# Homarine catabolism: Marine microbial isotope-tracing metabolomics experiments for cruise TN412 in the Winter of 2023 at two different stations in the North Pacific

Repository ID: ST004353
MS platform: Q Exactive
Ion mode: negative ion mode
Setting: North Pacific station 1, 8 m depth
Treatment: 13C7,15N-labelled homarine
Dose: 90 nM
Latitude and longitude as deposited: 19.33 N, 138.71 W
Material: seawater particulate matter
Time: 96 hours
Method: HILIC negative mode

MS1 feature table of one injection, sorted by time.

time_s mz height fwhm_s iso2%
101 101.982 5.5e4 9 -
101 211.278 3.8e4 27 -
101 87.008 3.5e4 12 -
102 61.002 1.2e5 16 -
102 61.027 6.7e4 19 -
102 118.040 4.0e4 10 -
103 199.097 8.2e4 6 -
103 112.985 4.0e4 7 -
104 129.055 3.5e4 23 -
104 117.018 2.6e4 21 -
105 214.082 1.8e5 13 -
105 177.092 8.6e4 9 -
105 119.049 6.6e4 12 -
105 153.091 4.7e4 11 -
105 89.042 3.1e4 7 -
106 313.145 5.7e4 9 -
107 82.040 2.5e5 4 -
107 91.029 2.0e5 5 -
107 136.051 8.7e4 7 -
107 271.086 6.8e4 7 -
107 163.062 6.3e4 9 -
107 72.992 4.9e4 8 -
107 311.169 4.3e4 13 -
107 157.086 2.8e4 12 -
107 90.970 2.5e4 10 -
108 61.004 5.2e4 8 -
108 173.023 5.0e4 5 -
108 187.134 3.2e4 10 -
109 160.084 6.6e4 8 -
109 281.249 3.5e4 13 -
109 223.097 3.3e4 6 -
109 226.991 2.6e4 7 -
110 179.035 1.1e5 6 -
111 214.969 1.8e5 6 -
111 320.144 7.4e4 7 -
112 311.187 1.1e5 10 -
112 216.966 7.3e4 5 -
112 163.076 3.5e4 6 -
112 221.155 5.4e4 29 -
112 63.991 3.0e4 9 -
112 143.071 2.2e4 5 -
113 61.027 6.6e4 16 -
113 165.019 6.0e4 7 -
114 61.017 1.6e5 7 -
114 197.082 9.7e4 8 -
114 148.112 4.0e4 44 -
114 283.630 3.5e4 8 -
114 228.070 3.1e4 15 -
114 118.926 2.6e4 7 -
115 166.957 4.1e4 32 -
115 93.017 2.7e4 9 -
116 178.843 1.2e5 7 -
116 390.848 8.7e4 7 -
116 604.853 5.4e4 7 -
116 239.107 2.5e4 12 -
117 392.847 8.1e4 7 -
117 135.044 8.0e4 11 -
117 381.882 7.1e4 6 -
117 606.851 6.6e4 7 -
117 123.979 2.6e4 17 -
118 65.013 2.3e5 5 -
118 82.040 2.2e5 6 -
118 92.024 2.0e5 5 -
118 214.082 1.6e5 7 -
118 176.843 1.5e5 7 -
118 145.051 1.5e5 6 -
118 68.013 1.5e5 6 -
118 81.045 1.3e5 4 -
118 82.029 1.3e5 10 -
118 120.056 1.2e5 8 -
118 105.045 1.2e5 6 -
118 148.051 1.1e5 5 -
118 136.051 1.1e5 6 -
118 121.051 1.0e5 6 -
118 123.056 1.0e5 7 -
118 150.067 9.2e4 10 -
118 134.035 9.0e4 4 -
118 124.051 9.0e4 6 -
118 133.051 8.8e4 8 -
118 180.840 7.6e4 7 -
118 383.882 7.6e4 5 -
118 95.024 7.1e4 5 -
118 130.040 6.7e4 9 -
118 186.078 6.1e4 8 -
118 118.040 6.1e4 8 -
118 171.067 6.0e4 10 -
118 79.956 4.6e4 21 -
118 157.051 3.9e4 13 -
118 212.877 3.7e4 49 -
118 94.029 3.0e4 12 -
119 129.091 1.9e5 7 -
119 80.916 3.3e4 8 -
121 242.177 1.5e5 7 -
122 112.985 8.6e4 6 -
122 96.976 3.1e4 11 -
123 145.086 5.4e4 9 -
123 329.125 4.9e4 11 -
123 63.991 3.5e4 13 -
123 124.001 2.4e4 5 -
124 61.004 6.1e4 9 -
124 118.926 3.8e4 9 -
124 127.076 1.9e4 11 -
126 116.934 3.7e4 31 -
127 227.092 1.1e5 11 -
127 61.036 7.7e4 13 -
127 165.040 2.7e4 10 -
128 193.108 9.4e4 6 -
128 105.055 6.5e4 6 -
128 87.008 4.3e4 27 -
129 224.985 2.2e5 6 -
129 171.102 9.5e4 20 -
129 61.027 7.5e4 12 -
130 300.182 1.2e5 9 -
130 199.007 6.1e4 5 -
130 226.982 4.0e4 14 -
130 255.088 3.5e4 7 -
131 154.087 8.0e4 12 -
132 138.019 1.2e5 7 -
132 137.024 9.6e4 5 -
132 61.010 3.6e4 7 -
133 129.055 9.4e4 7 -
133 225.161 4.6e4 6 -
134 74.990 1.6e5 5 -
134 375.130 6.9e4 9 -
134 93.017 5.1e4 13 -
135 92.021 1.2e5 5 -
135 283.119 8.3e4 14 -
135 93.000 7.6e4 6 -
135 305.125 1.2e5 6 -
135 163.040 5.2e4 5 -
135 349.203 3.4e4 6 -
136 146.024 5.3e4 31 -
136 183.102 2.8e4 18 -
137 131.071 2.4e5 4 -
137 245.103 1.8e5 4 -
137 213.044 1.5e5 5 -
137 157.086 1.1e5 6 -
137 379.116 6.9e4 4 -
137 173.118 6.6e4 4 -
137 107.049 5.7e4 43 -
137 241.072 5.6e4 7 -
137 169.087 3.8e4 13 -
138 85.028 1.7e5 393 -
138 199.061 8.7e4 5 -
138 61.027 7.1e4 16 -
138 143.071 6.7e4 6 -
138 122.071 6.1e4 5 -
138 431.245 6.0e4 4 -
138 207.103 5.0e4 5 -
138 199.105 4.8e4 6 -
138 125.060 2.9e4 12 -
139 92.024 1.5e5 3 -
140 98.955 7.7e4 8 -
140 96.959 7.0e4 20 -
141 112.985 3.6e4 13 -
142 88.987 1.2e5 17 -
142 61.017 1.1e5 8 -
142 233.103 7.5e4 7 -
142 115.003 4.7e4 87 -
142 239.107 3.0e4 8 -
143 85.999 5.2e4 20 -
145 211.278 4.3e4 24 -
145 294.904 3.1e4 6 -
145 123.935 2.1e4 8 -
146 99.019 3.9e4 7 -
146 166.957 3.7e4 27 -
147 215.010 3.6e4 31 -
148 82.040 2.4e5 8 -
148 65.013 2.1e5 5 -
148 92.024 1.9e5 7 -
148 123.055 1.3e5 5 -
148 81.045 1.0e5 6 -
148 150.067 9.6e4 8 -
148 80.916 4.9e4 32 -
149 214.081 1.5e5 6 -
149 100.039 4.1e4 14 -
149 123.980 3.4e4 12 -
149 143.071 2.6e4 6 -
150 94.029 7.0e4 10 -
150 194.906 4.3e4 18 -
150 251.032 3.4e4 12 -
150 118.926 2.6e4 13 -
151 206.047 8.9e4 44 -
151 61.036 8.3e4 22 -
151 90.970 4.3e4 30 -
151 283.630 4.1e4 15 -
151 248.901 2.9e4 10 -
152 122.967 1.0e5 93 -
152 95.975 4.3e4 40 -
153 228.932 8.3e4 80 -
154 162.959 1.0e5 28 -
154 377.983 5.3e4 17 -
155 61.027 6.7e4 17 -
155 311.169 4.0e4 9 -
155 112.985 3.2e4 10 -
156 87.008 4.0e4 17 -
156 204.913 2.7e4 19 -
157 209.045 6.7e4 17 -
157 265.130 5.7e4 12 -
157 116.934 4.4e4 15 -
